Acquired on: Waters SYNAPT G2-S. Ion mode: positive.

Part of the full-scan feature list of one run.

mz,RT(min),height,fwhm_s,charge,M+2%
1094.867,8.62,1.0e4,7,-,-
1094.632,8.62,8.2e3,5,-,-
862.765,8.62,7.8e3,5,-,-
746.876,8.64,2.6e4,9,2,-
1127.335,8.64,2.3e4,13,-,-
1127.084,8.64,2.0e4,7,2,-
964.701,8.64,1.8e4,9,-,-
861.925,8.64,1.6e4,6,-,-
876.094,8.64,1.5e4,5,-,-
1127.839,8.64,1.5e4,8,-,-
918.429,8.64,1.4e4,11,-,-
957.806,8.64,1.4e4,6,3,-
902.070,8.64,1.3e4,5,-,-
1122.341,8.64,1.3e4,11,-,-
862.094,8.64,1.3e4,13,-,-
843.743,8.64,1.2e4,11,-,-
1054.200,8.64,1.2e4,7,-,-
718.854,8.64,1.1e4,8,-,-
879.071,8.64,7.4e3,7,-,-
1122.117,8.66,1.6e4,11,-,-
914.461,8.66,1.4e4,9,-,-
918.474,8.66,1.4e4,7,-,-
843.063,8.66,1.3e4,6,-,-
1138.376,8.66,1.3e4,9,-,-
1138.461,8.66,1.2e4,11,-,-
964.498,8.66,1.2e4,7,-,-
918.337,8.66,1.2e4,7,-,-
1099.711,8.66,1.1e4,6,-,-
924.819,8.66,1.1e4,6,-,-
876.440,8.67,1.5e4,8,-,-
862.074,8.67,1.1e4,7,-,-
1010.108,8.67,9.4e3,9,-,-
1017.229,8.67,9.2e3,6,-,-
917.266,8.67,8.7e3,10,-,-
918.181,8.69,1.3e4,7,-,-
1016.952,8.69,1.2e4,10,-,-
861.760,8.69,1.2e4,6,-,-
966.549,8.69,8.9e3,12,-,-
862.806,8.69,8.5e3,8,-,-
177.111,8.71,3.0e4,11,-,-
739.220,8.71,8.7e3,9,-,-
133.086,8.72,4.4e4,12,-,-
124.081,8.72,2.8e4,9,-,-
243.150,8.72,1.6e4,9,-,-
265.163,8.72,1.5e4,9,-,-
199.124,8.72,1.4e4,8,-,-
221.137,8.74,2.7e4,11,-,-
102.067,8.74,1.1e4,7,-,-
591.357,8.74,1.1e4,5,-,-
679.404,8.74,1.1e4,6,-,-
948.823,8.74,9.4e3,11,-,-
1121.894,8.76,7.9e4,5,-,-
918.570,8.76,6.3e4,6,-,-
943.574,8.76,6.0e4,6,-,-
981.643,8.76,3.9e4,6,-,-
874.686,8.76,3.8e4,5,-,-
981.427,8.76,3.2e4,3,-,-
746.625,8.76,3.1e4,8,-,-
1017.088,8.76,2.9e4,4,-,-
1016.582,8.82,5.0e4,9,-,-
1122.238,8.82,2.8e4,6,-,-
843.409,8.82,2.7e4,4,-,-
1122.011,8.86,3.2e4,12,-,-
279.092,8.87,9.6e3,16,-,-
1036.581,8.94,2.5e4,8,-,-
1191.618,8.94,2.2e4,10,-,-
261.109,9.42,3.4e4,7,-,-
274.273,9.60,4.8e4,4,-,-
250.177,9.62,2.8e4,7,-,-
297.216,9.70,2.2e4,6,-,-
337.209,9.70,2.0e4,6,-,-
219.187,9.77,8.3e4,5,-,-
240.232,9.77,5.5e4,5,-,-
365.276,9.77,5.4e4,5,-,-
207.032,9.83,2.9e4,4,-,-
365.203,9.87,1.1e5,4,1,-
325.211,9.87,6.5e4,5,-,-
657.306,9.88,2.6e4,5,-,-
219.187,9.92,2.9e6,5,1,1
241.169,9.92,5.2e5,5,1,-
459.347,9.92,1.6e5,5,1,-
230.248,9.94,2.9e4,4,-,-
443.373,9.94,2.7e4,4,-,-
228.269,9.95,1.7e5,5,1,-
1167.738,10.00,3.8e4,6,-,-
491.281,10.02,1.5e4,5,-,-
395.166,10.11,8.8e4,7,1,-
373.184,10.11,3.7e4,7,-,-
437.260,10.11,2.4e4,9,-,-
397.268,10.11,9.8e3,6,-,-
411.140,10.11,9.4e3,7,-,-
1093.971,10.24,1.6e4,3,-,-
161.030,10.27,1.1e4,19,-,-
423.233,10.29,7.2e3,7,-,-
934.725,10.34,1.8e4,6,-,-
379.219,10.49,2.0e4,6,-,-
343.072,10.51,1.1e4,6,-,-
843.395,10.52,2.8e4,7,1,-
437.192,10.56,4.0e5,5,1,4
453.165,10.56,1.4e5,5,1,11
415.210,10.56,7.4e4,5,1,-
119.086,10.56,4.9e4,5,-,-
304.299,10.56,4.2e4,5,-,-
528.268,10.56,1.5e4,5,-,-
460.268,10.56,1.1e4,3,-,-
114.066,10.56,1.0e4,5,-,-
268.263,10.59,2.5e4,5,-,-
258.279,10.59,1.3e4,4,-,-
393.307,10.61,2.0e4,3,-,-
409.280,10.61,9.2e3,4,-,-
369.335,10.71,8.4e3,62,-,-
247.218,10.73,2.6e4,6,-,-
219.174,10.75,4.1e4,4,-,-
285.203,10.76,6.8e3,4,-,-
342.307,10.78,7.6e3,36,-,-
437.191,10.84,1.2e5,8,1,5
453.165,10.84,3.6e4,8,1,-
415.209,10.84,2.8e4,8,1,-
119.086,10.84,1.9e4,8,-,-
329.242,10.86,9.8e3,5,-,-
341.304,10.88,3.2e4,34,-,-
330.336,10.88,2.1e4,4,-,-
337.103,10.90,2.6e4,5,-,-
379.218,10.91,4.6e4,6,1,-
357.237,10.91,4.4e4,6,1,-
581.253,10.93,6.9e4,5,1,-
597.227,10.93,2.0e4,6,-,-
559.272,10.93,1.4e4,5,-,-
576.298,10.93,1.3e4,6,-,-
307.187,10.95,8.8e3,12,-,-
1045.449,10.98,8.4e3,5,-,-
1029.483,11.00,3.1e4,7,-,-
314.340,11.07,3.2e4,5,-,-
281.050,11.08,4.5e5,5,1,16
337.073,11.08,3.8e5,5,1,17
207.032,11.08,7.2e4,5,1,-
223.063,11.08,4.2e4,5,-,-
177.023,11.08,2.9e4,5,-,-
353.043,11.08,1.7e4,5,-,-
266.999,11.08,1.5e4,5,-,-
169.035,11.08,1.1e4,5,-,-
494.322,11.10,7.4e3,6,-,-
332.330,11.12,1.3e5,5,1,-
402.356,11.14,8.1e4,6,1,-
283.262,11.14,8.9e3,7,-,-
284.330,11.22,3.1e4,4,1,-
705.569,11.22,9.8e3,11,-,-
241.177,11.23,1.4e4,5,-,-
372.345,11.25,3.0e4,4,1,-
347.181,11.25,1.5e4,5,-,-
563.302,11.25,7.1e3,10,-,-
291.194,11.30,2.7e4,4,1,-
428.371,11.30,2.2e4,10,1,-
203.106,11.30,1.2e4,4,-,-
249.184,11.30,9.5e3,4,-,-
221.117,11.30,8.0e3,5,-,-
326.377,11.32,2.1e4,5,-,-
398.361,11.34,1.0e4,7,1,-
502.290,11.35,1.8e4,5,1,-
784.574,11.35,1.1e4,7,-,-
327.077,11.37,2.0e5,6,1,3
349.059,11.37,4.2e4,6,1,-
427.278,11.37,1.7e4,10,1,-
479.270,11.39,5.2e4,6,1,5
416.372,11.39,7.8e3,5,-,-
421.266,11.41,9.6e3,7,1,-
520.338,11.41,7.2e3,5,-,-
358.367,11.42,5.0e4,4,1,-
575.339,11.44,8.7e3,7,-,-
369.383,11.46,1.8e4,5,-,-
295.201,11.46,1.5e4,10,1,-
783.317,11.47,1.3e4,5,1,-
296.294,11.47,1.1e4,5,-,-
762.388,11.47,8.6e3,6,-,-
767.341,11.50,7.4e4,5,1,9
449.260,11.52,5.4e4,8,1,-
289.153,11.52,1.5e4,6,-,-
363.213,11.54,1.2e4,5,-,-
309.205,11.54,7.0e3,4,-,-
235.169,11.55,1.3e4,5,-,-
161.096,11.57,7.1e3,5,-,-
249.184,11.57,7.0e3,5,-,-
360.361,11.59,1.3e5,4,1,4
342.372,11.59,1.7e4,5,1,-
367.244,11.59,7.6e3,4,-,-
725.552,11.61,2.6e4,78,1,-
430.387,11.62,8.1e4,5,1,-
496.337,11.62,1.3e4,5,1,-
311.293,11.62,8.7e3,5,1,-
394.327,11.64,9.5e3,5,-,-
521.320,11.64,6.9e3,11,1,-
457.289,11.66,1.4e5,5,1,4
451.276,11.66,4.9e4,6,1,4
429.294,11.66,2.4e4,7,1,-
297.216,11.67,4.7e4,8,1,-
605.349,11.67,3.5e4,7,1,10
425.263,11.67,1.4e4,5,1,-
565.354,11.67,1.1e4,6,1,-
312.362,11.69,2.3e4,5,-,-
397.290,11.71,9.7e3,5,-,-
